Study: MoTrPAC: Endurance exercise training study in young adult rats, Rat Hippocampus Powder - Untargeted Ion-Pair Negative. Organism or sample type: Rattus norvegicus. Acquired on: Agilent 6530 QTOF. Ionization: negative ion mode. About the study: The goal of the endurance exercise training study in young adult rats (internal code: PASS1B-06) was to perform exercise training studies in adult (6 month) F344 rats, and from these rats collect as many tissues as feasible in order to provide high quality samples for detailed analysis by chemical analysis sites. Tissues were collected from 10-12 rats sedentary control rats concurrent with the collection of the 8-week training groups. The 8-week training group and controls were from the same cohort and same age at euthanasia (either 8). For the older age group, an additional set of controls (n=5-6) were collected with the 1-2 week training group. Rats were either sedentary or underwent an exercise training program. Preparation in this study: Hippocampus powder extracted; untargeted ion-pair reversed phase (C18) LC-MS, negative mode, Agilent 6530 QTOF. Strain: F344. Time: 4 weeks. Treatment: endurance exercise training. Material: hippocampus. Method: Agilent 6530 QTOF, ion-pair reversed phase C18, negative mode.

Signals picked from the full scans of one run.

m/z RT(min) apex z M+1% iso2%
1074.160 8.49 2.8e3 - - -
1070.651 8.49 2.7e3 - - -
896.618 8.49 2.3e3 2 65 -
749.039 8.49 2.2e3 - - -
666.100 8.49 1.5e3 - - -
507.021 8.49 1.4e3 - - -
64.692 8.49 1.3e3 - - -
1013.164 8.49 1.2e3 - - -
84.510 8.49 1.1e3 - - -
66.540 8.49 1.0e3 - - -
429.062 8.51 3.4e3 - - -
61.777 8.51 3.0e3 - - -
738.086 8.51 2.8e3 - - -
63.293 8.51 2.1e3 - - -
62.227 8.51 2.0e3 - - -
793.047 8.51 1.9e3 - - -
91.700 8.51 1.8e3 - - -
319.038 8.51 1.7e3 - - -
103.611 8.51 1.3e3 - - -
62.385 8.51 1.3e3 - - -
65.151 8.51 1.2e3 - - -
63.560 8.51 1.1e3 - - -
537.082 8.51 1.0e3 - - -
211.002 8.51 9.8e2 - - -
61.115 8.53 3.8e3 - - -
59.880 8.53 3.5e3 - - -
80.565 8.53 3.1e3 - - -
61.167 8.53 3.1e3 - - -
61.617 8.53 2.9e3 - - -
79.268 8.53 2.6e3 - - -
89.744 8.53 2.4e3 - - -
79.209 8.53 2.4e3 - - -
61.010 8.53 2.3e3 - - -
61.221 8.53 2.2e3 - - -
79.150 8.53 2.2e3 - - -
78.961 8.53 2.2e3 - - -
100.743 8.53 2.1e3 - - -
885.626 8.53 2.1e3 2 84 -
558.067 8.53 1.9e3 - - -
79.385 8.53 1.7e3 - - -
89.651 8.53 1.7e3 - - -
102.043 8.53 1.6e3 - - -
61.657 8.53 1.6e3 - - -
80.685 8.53 1.5e3 - - -
61.538 8.53 1.5e3 - - -
100.938 8.53 1.5e3 - - -
90.767 8.53 1.4e3 - - -
61.738 8.53 1.4e3 - - -
60.906 8.53 1.4e3 - - -
89.696 8.53 1.4e3 - - -
103.544 8.53 1.4e3 - - -
1054.199 8.53 1.3e3 - - -
103.677 8.53 1.3e3 - - -
60.864 8.53 1.3e3 - - -
65.234 8.53 1.3e3 - - -
126.687 8.53 1.2e3 - - -
60.195 8.53 1.2e3 - - -
1140.111 8.53 1.1e3 - - -
51.300 8.53 1.1e3 - - -
126.795 8.53 1.0e3 - - -
61.907 8.53 9.3e2 - - -
91.607 8.53 9.0e2 - - -
60.117 8.54 3.2e3 - - -
124.246 8.54 2.9e3 - - -
61.062 8.54 2.9e3 - - -
59.853 8.54 2.7e3 - - -
89.837 8.54 2.4e3 - - -
60.065 8.54 2.3e3 - - -
80.506 8.54 2.3e3 - - -
91.793 8.54 2.1e3 - - -
80.446 8.54 1.9e3 - - -
60.826 8.54 1.8e3 - - -
81.872 8.54 1.7e3 - - -
124.458 8.54 1.6e3 - - -
79.442 8.54 1.6e3 - - -
102.304 8.54 1.5e3 - - -
75.264 8.54 1.2e3 - - -
81.991 8.54 1.2e3 - - -
51.229 8.54 1.2e3 - - -
91.841 8.54 1.2e3 - - -
126.579 8.54 1.2e3 - - -
125.409 8.54 1.2e3 - - -
96.970 8.54 1.2e3 - - -
62.014 8.54 1.1e3 - - -
472.087 8.54 1.0e3 - - -
103.481 8.54 9.9e2 - - -
62.973 8.54 9.1e2 - - -
151.547 8.54 9.0e2 - - -
76.128 8.54 8.8e2 - - -
1059.158 8.56 3.1e3 2 92 -
61.696 8.56 2.9e3 - - -
707.137 8.56 2.2e3 - - -
62.334 8.56 2.2e3 - - -
102.238 8.56 1.8e3 - - -
91.888 8.56 1.6e3 - - -
1057.186 8.56 1.5e3 - - -
410.055 8.56 1.5e3 - - -
102.106 8.56 1.4e3 - - -
107.632 8.56 1.4e3 - - -
60.747 8.56 1.3e3 - - -
65.884 8.56 1.3e3 - - -
559.065 8.56 1.2e3 - - -
100.614 8.56 1.1e3 - - -
91.982 8.56 1.0e3 - - -
1160.140 8.58 3.2e3 1 52 -
899.625 8.58 3.1e3 - - -
61.856 8.58 2.2e3 - - -
1063.668 8.58 2.1e3 - - -
62.173 8.58 2.0e3 - - -
63.373 8.58 1.8e3 - - -
461.997 8.58 1.8e3 - - -
63.507 8.58 1.5e3 - - -
1077.184 8.58 1.5e3 - - -
64.584 8.58 1.4e3 - - -
63.403 8.58 1.4e3 - - -
52.854 8.58 1.4e3 - - -
65.396 8.58 1.3e3 - - -
62.122 8.58 1.1e3 - - -
1066.175 8.58 9.7e2 - - -
1099.101 8.58 9.6e2 - - -
61.381 8.58 9.4e2 - - -
95.857 8.58 9.0e2 - - -
606.086 8.59 3.9e3 1 19 -
1070.149 8.59 3.8e3 1 40 -
1081.140 8.59 3.4e3 2 86 -
1182.123 8.59 2.6e3 1 52 -
670.092 8.59 1.9e3 - - -
1080.139 8.59 1.8e3 - - -
64.746 8.59 1.6e3 - - -
453.016 8.59 1.5e3 - - -
67.031 8.59 1.4e3 - - -
83.250 8.59 1.3e3 - - -
576.075 8.59 1.2e3 - - -
64.260 8.59 1.2e3 - - -
93.864 8.59 1.2e3 - - -
953.144 8.59 1.1e3 - - -
93.769 8.59 1.1e3 - - -
104.990 8.59 1.1e3 - - -
809.060 8.59 1.1e3 - - -
65.071 8.59 1.0e3 - - -
67.197 8.59 1.0e3 - - -
66.868 8.59 1.0e3 - - -
1084.647 8.61 4.0e3 - - -
516.012 8.61 3.3e3 - - -
504.046 8.61 3.2e3 - - -
526.028 8.61 2.9e3 1 40 -
368.039 8.61 2.7e3 - - -
797.104 8.61 2.3e3 - - -
1092.132 8.61 1.5e3 - - -
1087.156 8.61 1.4e3 - - -
939.107 8.61 1.2e3 - - -
1095.136 8.61 1.1e3 - - -
1162.083 8.61 1.1e3 - - -
611.005 8.61 1.0e3 - - -
942.115 8.61 1.0e3 2 116 -
546.974 8.61 9.4e2 - - -
1100.118 8.63 3.8e3 1 61 26
532.044 8.63 3.0e3 - - -
513.037 8.63 2.9e3 - - -
1106.128 8.63 2.8e3 1 35 -
915.108 8.63 2.4e3 - - -
819.085 8.63 1.9e3 - - -
1118.084 8.63 1.8e3 1 49 -
835.059 8.63 1.7e3 1 48 -
529.004 8.63 1.6e3 - - -
586.048 8.63 1.6e3 - - -
1122.095 8.63 1.4e3 - - -
509.995 8.63 1.2e3 - - -
466.015 8.63 1.2e3 - - -
884.287 8.63 1.1e3 - - -
901.025 8.63 9.9e2 - - -
544.001 8.63 9.8e2 - - -
1163.105 8.64 3.3e3 1 43 -
535.020 8.64 2.6e3 - - -
816.046 8.64 2.6e3 - - -
1011.309 8.64 2.2e3 1 56 -
608.031 8.64 1.9e3 - - -
822.061 8.64 1.7e3 - - -
568.045 8.64 1.7e3 - - -
970.034 8.64 1.5e3 - - -
1191.107 8.64 1.2e3 - - -
653.139 8.64 1.0e3 - - -
885.057 8.66 3.9e3 1 24 -
1185.094 8.66 2.0e3 - - -
879.039 8.66 1.3e3 1 73 -
937.091 8.66 1.3e3 - - -
617.021 8.66 1.2e3 - - -
537.993 8.66 1.0e3 - - -
964.018 8.66 1.0e3 - - -
920.031 8.68 9.5e2 - - -
1055.011 8.68 9.0e2 - - -
1096.287 8.69 1.1e3 1 44 -
614.049 8.71 1.5e3 - - -
130.944 8.71 1.3e3 - - -
685.967 8.71 1.0e3 - - -
986.004 8.73 1.1e3 - - -
600.989 8.74 1.4e3 - - -
505.001 8.74 9.8e2 - - -
875.200 8.76 1.4e3 - - -
306.076 8.78 2.6e3 - - -
